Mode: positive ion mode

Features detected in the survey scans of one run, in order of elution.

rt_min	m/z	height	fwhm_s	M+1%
15.53	659.509	6.3e1	11	-
15.53	429.311	6.0e1	10	-
15.53	442.426	5.7e1	3	-
15.53	494.806	5.6e1	23	-
15.53	149.024	4.9e1	17	-
15.53	190.975	3.4e1	4	-
15.53	482.830	3.4e1	3	-
15.54	531.453	9.4e1	6	-
15.54	473.363	8.7e1	18	-
15.54	455.421	6.0e1	4	-
15.54	339.263	5.9e1	11	-
15.54	513.510	5.5e1	11	-
15.54	707.485	4.8e1	6	-
15.54	678.660	4.3e1	4	-
15.54	577.395	4.0e1	3	-
15.54	569.574	4.0e1	5	-
15.54	286.906	3.9e1	7	-
15.54	695.585	3.2e1	6	-
15.55	545.465	9.7e1	12	-
15.55	539.524	8.8e1	19	-
15.55	554.448	8.3e1	5	-
15.55	223.987	7.3e1	5	-
15.55	596.496	5.8e1	4	-
15.55	471.345	5.1e1	5	-
15.55	245.880	4.6e1	6	-
15.55	444.446	3.2e1	5	-
15.56	702.529	9.4e1	67	-
15.56	357.258	7.0e1	15	-
15.56	434.351	5.9e1	6	-
15.56	467.344	5.5e1	6	-
15.56	282.273	4.8e1	9	-
15.56	700.542	4.8e1	5	-
15.57	490.424	9.9e1	17	-
15.57	582.583	9.6e1	9	-
15.57	557.462	8.0e1	10	-
15.57	540.431	7.3e1	15	-
15.57	379.303	7.2e1	6	-
15.57	391.295	7.1e1	3	-
15.57	431.325	6.6e1	18	-
15.57	499.495	5.2e1	15	-
15.57	623.623	5.0e1	5	-
15.57	103.956	4.1e1	47	-
15.57	458.459	3.9e1	13	-
15.58	470.456	1.0e2	34	-
15.58	467.425	9.0e1	7	-
15.58	587.512	7.6e1	5	-
15.58	662.639	7.3e1	7	-
15.58	485.480	5.2e1	21	-
15.58	637.636	4.6e1	5	-
15.58	458.351	4.0e1	6	-
15.58	592.561	1.3e2	12	-
15.58	507.458	1.3e2	39	-
15.58	604.560	1.1e2	5	-
15.58	622.608	1.1e2	14	48
15.58	646.613	9.8e1	25	-
15.58	457.347	8.0e1	11	-
15.58	341.279	5.1e1	4	-
15.58	500.505	5.0e1	6	-
15.59	549.508	1.2e2	4	-
15.59	450.386	7.5e1	7	-
15.59	650.641	7.3e1	20	-
15.59	223.983	7.3e1	6	-
15.59	453.779	6.6e1	11	-
15.59	514.526	5.1e1	6	-
15.59	394.343	5.1e1	5	-
15.59	586.436	4.7e1	5	-
15.59	533.364	4.5e1	4	-
15.59	654.571	4.1e1	5	-
15.59	383.329	3.7e1	3	-
15.59	389.271	3.3e1	5	-
15.60	600.508	1.2e2	3	-
15.60	516.438	9.7e1	12	-
15.60	186.976	7.8e1	5	-
15.60	659.527	7.2e1	6	-
15.60	581.570	6.6e1	5	-
15.60	448.365	6.5e1	3	-
15.60	375.269	4.7e1	5	-
15.60	625.513	4.7e1	5	-
15.60	361.248	4.0e1	7	-
15.60	432.344	3.5e1	3	-
15.61	590.553	1.3e2	22	-
15.61	648.626	9.1e1	15	-
15.61	626.556	7.3e1	4	-
15.61	412.378	4.7e1	3	-
15.61	471.461	4.6e1	6	-
15.62	529.423	1.2e2	6	-
15.62	573.474	1.2e2	4	-
15.62	410.348	1.1e2	11	-
15.62	530.449	1.1e2	3	-
15.62	598.499	1.0e2	3	-
15.62	543.448	9.2e1	13	-
15.62	553.546	8.4e1	5	-
15.62	460.367	5.9e1	10	-
15.62	638.652	5.8e1	6	-
15.62	514.419	5.6e1	5	-
15.62	760.569	4.5e1	4	-
15.63	497.476	1.2e2	15	-
15.63	606.579	1.2e2	21	-
15.63	478.425	1.1e2	18	-
15.63	620.595	1.1e2	9	-
15.63	504.443	1.1e2	67	-
15.63	424.359	1.1e2	6	-
15.63	487.380	1.1e2	9	-
15.63	443.326	9.7e1	6	-
15.63	583.483	7.0e1	7	-
15.63	658.633	4.7e1	5	-
15.63	485.491	4.0e1	8	-
15.63	569.574	3.8e1	9	-
15.64	495.455	1.1e2	4	-
15.64	567.554	6.6e1	5	-
15.64	434.357	5.7e1	7	-
15.64	282.275	4.7e1	19	-
15.64	217.104	4.3e1	3	-
15.64	373.242	3.5e1	6	-
15.64	457.455	3.5e1	5	-
15.64	571.466	1.1e2	19	-
15.64	632.597	9.7e1	15	-
15.64	335.272	9.6e1	32	-
15.64	464.407	7.9e1	9	-
15.64	605.562	6.2e1	3	-
15.64	375.262	5.2e1	7	-
15.64	513.517	5.2e1	5	-
15.64	286.905	3.5e1	11	-
15.64	523.843	3.4e1	9	-
15.65	484.475	1.4e2	8	-
15.65	561.505	1.2e2	17	-
15.65	485.374	1.1e2	10	-
15.65	483.452	1.0e2	5	-
15.65	544.473	1.0e2	36	-
15.65	567.547	8.5e1	14	-
15.65	648.633	8.3e1	4	-
15.65	746.562	7.6e1	5	-
15.65	488.396	7.4e1	6	-
15.65	455.421	6.5e1	5	-
15.65	664.656	5.7e1	5	-
15.65	601.441	4.5e1	4	-
15.65	339.266	4.4e1	9	-
15.65	690.668	4.1e1	4	-
15.65	398.353	3.9e1	6	-
15.66	409.345	9.0e1	11	-
15.66	589.531	8.7e1	7	-
15.66	407.329	7.2e1	15	-
15.66	621.597	7.1e1	15	-
15.66	456.445	7.0e1	8	-
15.66	595.584	6.8e1	7	-
15.66	692.685	4.2e1	4	-
15.66	381.317	3.9e1	3	-
15.66	165.987	3.8e1	5	-
15.66	355.278	3.4e1	8	-
15.67	530.453	1.3e2	13	-
15.67	556.448	1.2e2	18	-
15.67	565.537	1.2e2	15	-
15.67	451.388	1.1e2	5	-
15.67	462.381	6.3e1	5	-
15.67	658.618	5.4e1	3	-
15.67	698.623	5.3e1	6	-
15.67	676.663	5.3e1	4	-
15.67	684.602	5.3e1	5	-
15.67	528.544	5.1e1	9	-
15.67	385.267	4.7e1	6	-
15.67	367.307	4.6e1	6	-
15.67	420.347	4.6e1	3	-
15.67	688.529	4.4e1	4	-
15.68	529.417	1.3e2	5	-
15.68	660.638	8.0e1	9	-
15.68	569.462	5.6e1	8	-
15.69	476.403	9.2e1	22	-
15.69	672.621	6.1e1	4	-
15.69	486.386	6.0e1	5	-
15.69	395.333	5.9e1	8	-
15.69	661.624	5.5e1	10	-
15.69	472.476	4.0e1	14	-
15.69	217.101	3.8e1	2	-
15.69	675.645	3.7e1	4	-
15.69	661.484	3.6e1	2	-
15.69	558.484	1.3e2	26	-
15.69	547.487	1.3e2	9	-
15.69	613.506	8.2e1	5	-
15.69	380.322	6.7e1	12	-
15.69	442.423	5.5e1	4	-
15.69	245.877	5.5e1	7	-
15.69	313.233	5.2e1	4	-
15.69	686.536	4.9e1	5	-
15.69	651.648	3.7e1	4	-
15.70	411.351	1.0e2	8	-
15.70	587.525	7.2e1	7	-
15.70	439.391	6.8e1	6	-
15.70	384.345	6.7e1	7	-
15.70	635.611	6.1e1	12	-
15.70	647.611	4.9e1	11	-
15.70	539.414	4.8e1	8	-
15.70	385.345	4.7e1	9	-
15.70	444.342	4.3e1	6	-
15.70	428.411	3.9e1	10	-
15.70	678.248	3.2e1	9	-
15.71	505.438	1.1e2	27	-
15.71	497.471	1.1e2	6	-
15.71	491.421	1.1e2	25	-
15.71	335.275	9.6e1	9	-
15.71	557.454	9.4e1	5	-
15.71	642.553	8.6e1	3	-
15.71	474.382	6.3e1	9	-
15.71	631.583	6.2e1	5	-
15.71	555.561	5.9e1	3	-
15.71	687.549	5.5e1	4	-
15.71	486.491	5.1e1	14	-
15.71	500.397	4.9e1	5	-
15.71	716.533	4.4e1	4	-
15.71	702.674	4.2e1	5	-
15.72	549.502	1.4e2	8	-
15.72	598.505	1.1e2	5	-
15.72	461.370	1.1e2	7	-
15.72	462.397	7.6e1	5	-
15.72	488.404	7.5e1	7	-
15.72	582.483	6.4e1	4	-
15.72	533.364	6.0e1	8	-
15.72	611.615	4.3e1	3	-
15.72	382.324	4.0e1	5	-
15.72	675.485	3.6e1	5	-
15.72	664.463	3.4e1	5	-
15.73	543.452	9.8e1	7	-
15.73	431.322	7.0e1	6	-
15.73	674.644	5.7e1	13	-
15.73	696.592	4.3e1	7	-
15.73	692.695	4.1e1	5	-
15.74	438.374	1.0e2	11	-
15.74	464.401	9.1e1	4	-
15.74	397.337	7.5e1	12	-
15.74	684.587	7.5e1	5	-
15.74	469.445	6.9e1	3	-
15.74	427.380	6.5e1	10	-
15.74	313.231	5.9e1	2	-
15.74	637.638	5.9e1	3	-
15.74	513.517	5.4e1	4	-
15.74	406.330	4.3e1	10	-
15.74	482.821	4.1e1	13	-
15.75	533.466	1.3e2	16	-
15.75	551.526	1.3e2	12	-
15.75	620.594	1.2e2	7	-
15.75	495.459	1.2e2	4	-
15.75	452.395	1.1e2	4	-
15.75	487.377	1.1e2	2	-
15.75	568.570	1.1e2	23	-
15.75	577.539	9.7e1	24	-
15.75	624.626	8.8e1	9	-
15.75	408.351	8.7e1	27	-
15.75	243.883	8.2e1	15	-
15.75	446.342	6.6e1	3	-
15.75	556.567	5.7e1	8	-
15.75	514.532	5.5e1	7	-
15.75	583.583	5.5e1	6	-
15.75	666.568	4.1e1	5	-
15.75	728.578	4.1e1	6	-
15.75	458.460	3.9e1	5	-
15.75	494.797	3.5e1	6	-
15.75	511.491	1.3e2	37	-
15.75	433.343	1.2e2	26	-
15.75	561.507	1.2e2	5	-
15.75	453.398	9.0e1	8	-
15.75	419.326	8.7e1	11	-
15.75	541.433	7.4e1	12	-
15.75	623.613	6.7e1	4	-
15.75	707.489	4.3e1	7	-
15.75	677.652	4.1e1	6	-
15.75	678.242	3.9e1	5	-
15.76	498.489	1.4e2	17	-
15.76	410.342	1.3e2	13	-
15.76	636.617	1.1e2	3	-
15.76	451.389	8.6e1	3	-
15.76	499.385	8.4e1	11	-
15.76	379.299	8.1e1	41	-
15.76	439.385	7.7e1	10	-
15.76	555.450	7.4e1	9	-
15.76	500.510	6.2e1	12	-
15.76	595.464	5.2e1	4	-
15.76	472.359	3.8e1	3	-
15.77	526.415	1.3e2	4	-
15.77	591.547	1.0e2	17	-
15.77	648.629	9.9e1	3	-
15.77	575.514	9.8e1	4	-
15.77	425.368	8.4e1	10	-
15.77	554.444	7.4e1	6	-
15.77	644.600	7.3e1	17	61
15.77	434.355	6.7e1	4	-
15.77	631.490	5.0e1	5	-
15.78	401.281	1.3e2	29	-
15.78	603.553	9.5e1	7	-
15.78	514.420	7.8e1	8	-
15.78	415.300	6.7e1	7	-
15.78	621.600	6.6e1	3	-
15.78	658.617	6.5e1	4	-
15.78	146.981	6.4e1	30	-
15.78	641.555	6.3e1	5	-
15.78	790.585	6.3e1	21	-
15.78	655.551	6.1e1	4	-
15.78	371.272	5.9e1	4	-
15.78	760.578	3.9e1	3	-
15.79	441.353	1.1e2	5	-
15.79	475.392	1.1e2	32	-
15.79	512.399	1.1e2	5	-
15.79	599.506	9.2e1	13	-
15.79	429.310	6.8e1	7	-
15.79	540.420	6.6e1	5	-
15.79	385.263	5.6e1	4	-
15.79	394.336	5.6e1	5	-
15.79	393.314	5.4e1	12	-
15.79	658.633	4.6e1	6	-
15.79	665.656	4.0e1	4	-
15.80	582.585	8.2e1	6	-
15.80	609.505	6.6e1	3	-
15.80	426.392	5.6e1	13	-
15.80	395.328	5.3e1	7	-
15.80	432.338	3.9e1	5	-
15.80	445.327	1.5e2	4	-
15.80	547.494	1.1e2	4	-
15.80	585.476	1.0e2	4	-
15.80	457.344	8.8e1	13	-
15.80	660.625	8.4e1	11	-
15.80	583.474	7.0e1	8	-
15.80	483.370	6.8e1	5	-
15.80	672.517	6.8e1	14	-
15.80	643.551	6.2e1	3	-
15.80	649.625	6.2e1	5	-
15.80	405.322	5.0e1	4	-
15.80	402.292	4.8e1	6	-
15.81	465.398	1.3e2	31	-
15.81	618.581	1.2e2	26	-
15.81	513.415	9.3e1	4	-
15.81	587.519	8.8e1	3	-
15.81	456.440	8.4e1	10	-
15.81	462.389	8.4e1	13	-
15.81	676.653	6.9e1	4	-
15.81	313.235	6.2e1	6	-
15.82	624.616	1.5e2	4	-
15.82	466.409	1.3e2	11	-
15.82	615.505	1.3e2	4	-
15.82	608.594	1.3e2	36	-
15.82	515.415	1.2e2	12	-
15.82	544.464	1.1e2	11	-
15.82	489.397	1.1e2	4	-
15.82	517.439	1.1e2	7	-
15.82	501.405	1.0e2	5	-
15.82	559.488	9.7e1	10	-
15.82	555.555	6.9e1	5	-
15.82	700.540	6.2e1	7	-
15.82	395.333	6.1e1	6	-
15.82	149.022	5.7e1	17	-
15.82	282.271	3.9e1	7	-
15.83	531.440	1.4e2	6	-
15.83	648.620	1.3e2	7	-
15.83	669.559	6.1e1	6	-
15.83	647.602	5.4e1	3	-
15.83	633.611	5.4e1	5	-
15.83	417.308	5.1e1	15	-
15.83	661.489	4.1e1	6	-
15.83	523.848	3.7e1	11	-
15.83	791.580	3.6e1	4	-
15.84	563.518	1.5e2	8	-
15.84	519.449	1.4e2	7	-
15.84	634.610	1.3e2	27	-
15.84	628.538	1.3e2	4	-
15.84	335.272	1.2e2	25	-
15.84	543.448	1.2e2	7	-
15.84	622.611	1.2e2	10	-
15.84	579.551	1.1e2	3	-
15.84	605.558	1.0e2	8	-
15.84	464.407	8.7e1	7	-
15.84	397.210	8.1e1	5	-
15.84	483.457	7.9e1	4	-
15.84	712.609	7.8e1	9	-
15.84	349.272	6.7e1	8	-
15.84	617.462	6.2e1	3	-
15.84	413.364	6.1e1	10	-
15.84	339.267	5.8e1	7	-
15.84	336.288	4.8e1	8	-
15.84	717.543	4.7e1	5	-
15.84	686.180	4.6e1	7	-
15.84	630.454	3.9e1	3	-
15.85	602.547	1.4e2	15	-
15.85	396.331	1.3e2	21	-
15.85	512.407	1.1e2	3	-
15.85	575.522	9.9e1	10	-
15.85	453.405	9.2e1	6	-
15.85	469.341	9.0e1	15	-
15.85	502.419	8.4e1	12	-
15.85	353.284	7.8e1	6	-
15.85	569.460	7.7e1	6	-
15.85	684.597	7.0e1	5	-
15.85	664.662	6.1e1	7	-
15.85	663.462	5.7e1	5	-
15.85	470.346	4.8e1	16	-
15.85	704.519	4.3e1	4	-
15.85	688.493	3.6e1	5	-
15.85	680.690	3.5e1	6	-
15.85	481.429	1.3e2	5	-
15.85	406.926	1.3e2	7	-
15.85	438.379	1.3e2	26	-
15.85	451.380	1.3e2	8	-
15.85	586.522	1.2e2	8	-
15.85	547.484	1.2e2	8	-
